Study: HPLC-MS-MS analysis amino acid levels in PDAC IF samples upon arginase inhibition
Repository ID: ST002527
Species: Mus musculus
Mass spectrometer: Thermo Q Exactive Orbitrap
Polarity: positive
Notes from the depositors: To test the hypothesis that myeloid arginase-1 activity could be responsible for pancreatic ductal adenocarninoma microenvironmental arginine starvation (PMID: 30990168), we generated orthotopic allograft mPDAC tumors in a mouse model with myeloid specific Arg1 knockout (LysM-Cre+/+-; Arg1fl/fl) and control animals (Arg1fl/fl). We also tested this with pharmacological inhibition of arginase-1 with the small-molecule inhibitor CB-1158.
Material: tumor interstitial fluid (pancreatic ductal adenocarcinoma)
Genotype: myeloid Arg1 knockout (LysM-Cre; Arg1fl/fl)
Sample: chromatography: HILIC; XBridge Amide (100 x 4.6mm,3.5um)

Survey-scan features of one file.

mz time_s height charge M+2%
83.0602 7 7.5e6 - -
181.0282 7 2.9e6 - -
74.0965 9 6.7e6 1 -
114.0662 12 1.1e6 - -
83.0603 13 8.9e6 - -
81.0447 13 4.3e6 - -
105.0423 15 7.5e5 - -
118.0862 21 1.1e6 - -
114.0662 23 1.1e6 - -
90.0549 23 1.1e6 - -
81.0447 27 4.2e6 - -
83.0603 32 9.7e6 - -
81.0447 33 4.6e6 - -
83.0603 35 1.0e7 1 -
79.9898 41 1.2e6 - -
90.0549 41 1.1e6 - -
83.0603 49 1.0e7 - -
81.0447 49 4.7e6 - -
79.9897 49 1.3e6 - -
79.9898 69 1.1e6 - -
83.0603 72 1.0e7 - -
81.0447 72 4.5e6 - -
90.0549 72 1.1e6 - -
79.9898 81 1.2e6 - -
83.0603 86 1.0e7 - -
79.9897 86 1.4e6 - -
90.0549 107 1.1e6 - -
136.9401 109 2.5e6 - -
181.0282 110 3.2e6 - -
81.0447 126 4.8e6 - -
116.0705 126 8.1e5 - -
83.0603 127 1.0e7 - -
81.0448 133 4.6e6 - -
79.9898 133 1.3e6 - -
83.0603 137 1.0e7 1 -
81.0447 137 4.7e6 - -
116.0706 138 7.6e5 - -
90.0549 140 1.1e6 - -
90.0549 154 1.0e6 - -
81.0448 158 4.1e6 - -
114.0662 164 9.3e5 - -
81.0447 166 4.5e6 - -
118.0862 171 1.1e6 - -
116.0706 174 7.7e5 - -
90.0549 180 1.1e6 - -
83.0604 181 8.9e6 - -
81.0447 187 4.3e6 - -
181.0283 189 3.1e6 - -
114.0662 189 9.6e5 - -
83.0603 201 9.1e6 - -
81.0448 201 4.2e6 - -
95.0603 208 1.2e6 - -
458.4197 212 8.8e5 1 6
244.1906 214 1.1e6 1 -
430.3886 214 7.3e5 1 5
226.1800 214 7.2e5 1 -
393.2854 219 6.1e7 1 3
376.2585 219 1.0e7 1 2
414.2148 219 9.9e6 - -
431.3474 219 1.7e6 1 7
64.0159 219 1.6e6 1 -
390.3210 220 2.2e7 1 2
434.3118 220 1.6e7 1 3
83.0603 220 1.5e7 - -
411.2502 220 6.0e6 1 6
373.2944 220 5.3e6 1 2
355.2839 220 4.7e6 1 3
398.2408 220 4.5e6 1 3
395.2761 220 4.1e6 1 4
114.0661 220 9.3e5 - -
432.2373 222 6.9e7 1 4
415.2110 222 5.8e7 1 4
473.2639 222 4.3e7 1 5
453.1667 222 3.2e7 1 6
437.1927 222 6.9e6 1 5
81.0447 222 4.5e6 - -
281.1381 222 2.1e6 1 -
119.0854 222 2.0e6 1 -
135.0802 222 1.1e6 1 -
450.3784 222 6.8e5 1 -
95.0603 223 1.4e6 - -
362.2897 223 9.7e5 1 -
375.3102 223 9.1e5 1 -
404.2064 226 1.6e7 1 3
404.2186 226 5.4e6 1 8
387.1925 226 5.1e6 1 4
387.1799 226 4.9e6 1 5
256.2270 226 7.9e5 1 -
445.2329 227 1.1e7 1 4
425.1357 227 5.5e6 1 5
445.2454 227 3.7e6 1 11
470.3498 227 2.3e6 2 -
448.3368 227 1.8e6 2 -
409.1616 227 1.1e6 1 -
425.1486 227 1.0e6 1 12
409.1747 227 7.1e5 1 -
492.3629 229 2.0e6 2 -
228.1957 230 2.1e7 1 1
83.0603 230 1.4e7 1 -
286.2487 232 2.6e6 1 2
